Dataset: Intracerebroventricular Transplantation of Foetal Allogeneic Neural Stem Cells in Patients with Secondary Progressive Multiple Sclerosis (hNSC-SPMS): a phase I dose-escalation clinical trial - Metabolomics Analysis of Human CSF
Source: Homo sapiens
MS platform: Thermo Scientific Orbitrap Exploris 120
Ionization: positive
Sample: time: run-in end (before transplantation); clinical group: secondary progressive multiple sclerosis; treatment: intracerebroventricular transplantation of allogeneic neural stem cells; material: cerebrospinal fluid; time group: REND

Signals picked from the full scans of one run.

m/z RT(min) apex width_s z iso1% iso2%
467.8014 0.23 1.0e5 30 - - -
90.5071 0.26 7.4e5 34 - - -
110.5218 0.29 1.0e5 1 - - -
101.0118 0.29 7.9e4 4 - - -
101.0117 0.31 8.1e4 4 - - -
99.0138 0.36 2.8e5 2 - - -
101.0118 0.37 6.7e4 3 - - -
255.3755 0.39 1.3e5 20 - - -
112.5198 0.39 7.6e4 17 - - -
99.0138 0.40 3.2e5 2 - - -
275.8888 0.40 1.6e5 23 - - -
266.8835 0.40 1.3e5 18 - - -
110.5219 0.40 9.0e4 4 - - -
177.9671 0.42 5.4e4 22 - - -
252.8861 0.43 5.9e4 16 - - -
117.9347 0.43 4.9e4 17 - - -
110.5218 0.44 7.5e4 1 - - -
303.8838 0.45 2.6e5 22 - - -
254.3779 0.45 4.6e4 13 - - -
258.8866 0.46 6.1e4 15 - - -
217.0032 0.46 5.3e4 16 - - -
292.3757 0.46 2.1e5 18 - - -
261.8912 0.47 4.8e4 22 - - -
101.0118 0.47 8.0e4 6 - - -
264.3808 0.47 4.6e4 15 - - -
199.9879 0.48 4.0e5 25 1 7 -
230.9824 0.48 4.6e4 21 - - -
186.9926 0.48 6.6e4 21 - - -
174.9765 0.48 4.8e4 17 - - -
90.0085 0.48 1.3e5 7 - - -
159.9647 0.48 1.3e5 24 - - -
159.9618 0.48 9.6e4 22 - - -
291.3781 0.49 6.1e4 14 - - -
110.5218 0.50 7.3e4 2 - - -
183.9883 0.50 4.9e4 4 - - -
259.4019 0.51 6.3e4 17 - - -
187.9596 0.51 5.7e4 20 - - -
99.0139 0.52 2.3e5 4 - - -
110.5219 0.52 8.3e4 1 - - -
227.9828 0.52 6.4e4 15 - - -
171.9930 0.53 6.2e5 25 - - -
236.9387 0.53 9.8e4 21 - - -
204.9668 0.53 1.4e5 22 - - -
110.5216 0.54 7.3e4 2 - - -
101.0117 0.54 6.8e4 3 - - -
114.9717 0.54 2.5e5 24 - - -
163.9402 0.54 5.4e4 18 - - -
130.9665 0.55 5.0e5 24 - - -
149.9560 0.55 3.1e5 23 - - -
156.9660 0.56 2.4e5 22 - - -
110.5219 0.56 7.1e4 3 - - -
148.9770 0.57 4.6e5 24 - - -
176.9719 0.57 8.2e5 24 - - -
112.5198 0.57 5.6e4 4 - - -
71.5291 0.59 7.8e5 1 1 8 -
281.0617 0.59 1.5e5 2 - - -
79.5154 0.59 1.2e5 1 - - -
91.0277 0.59 8.1e5 2 - - -
110.5417 0.59 5.4e5 2 - - -
92.5225 0.59 3.6e5 2 - - -
100.0289 0.59 3.2e5 1 - - -
90.0284 0.59 2.4e5 1 - - -
98.0346 0.59 2.3e5 2 - - -
99.0337 0.59 2.2e5 2 - - -
91.0237 0.59 1.7e5 2 - - -
125.0397 0.59 1.7e5 2 - - -
86.0258 0.59 1.1e5 2 - - -
111.5582 0.59 9.9e4 2 - - -
244.0522 0.59 9.2e4 2 - - -
188.1282 0.59 6.5e4 2 - - -
103.0533 0.60 6.7e5 2 - - -
257.9772 0.60 6.0e5 3 1 18 15
88.0233 0.60 4.3e5 3 - - -
119.0857 0.60 4.1e5 2 - - -
84.9599 0.60 3.9e5 2 - - -
82.0224 0.60 3.5e5 2 - - -
156.0506 0.60 3.4e5 2 - - -
97.0534 0.60 3.2e5 2 - - -
216.9506 0.60 3.2e5 3 - - -
103.5426 0.60 3.1e5 2 - - -
103.5482 0.60 3.1e5 2 - - -
80.5321 0.60 2.6e5 2 - - -
104.5417 0.60 2.4e5 3 - - -
317.0723 0.60 2.4e5 3 - - -
136.0082 0.60 2.0e5 2 - - -
242.9948 0.60 2.0e5 2 - - -
97.5339 0.60 1.9e5 2 - - -
97.9916 0.60 1.9e5 1 - - -
103.5608 0.60 1.8e5 2 - - -
103.0506 0.60 1.7e5 2 - - -
171.0430 0.60 1.6e5 1 - - -
70.5142 0.60 1.5e5 2 - - -
107.0398 0.60 1.4e5 2 - - -
88.5209 0.60 1.4e5 1 - - -
142.0350 0.60 1.3e5 3 - - -
165.0509 0.60 1.3e5 2 - - -
76.0395 0.60 1.3e5 3 - - -
140.0557 0.60 1.2e5 2 - - -
161.9696 0.60 1.1e5 2 - - -
144.9921 0.60 9.5e4 2 - - -
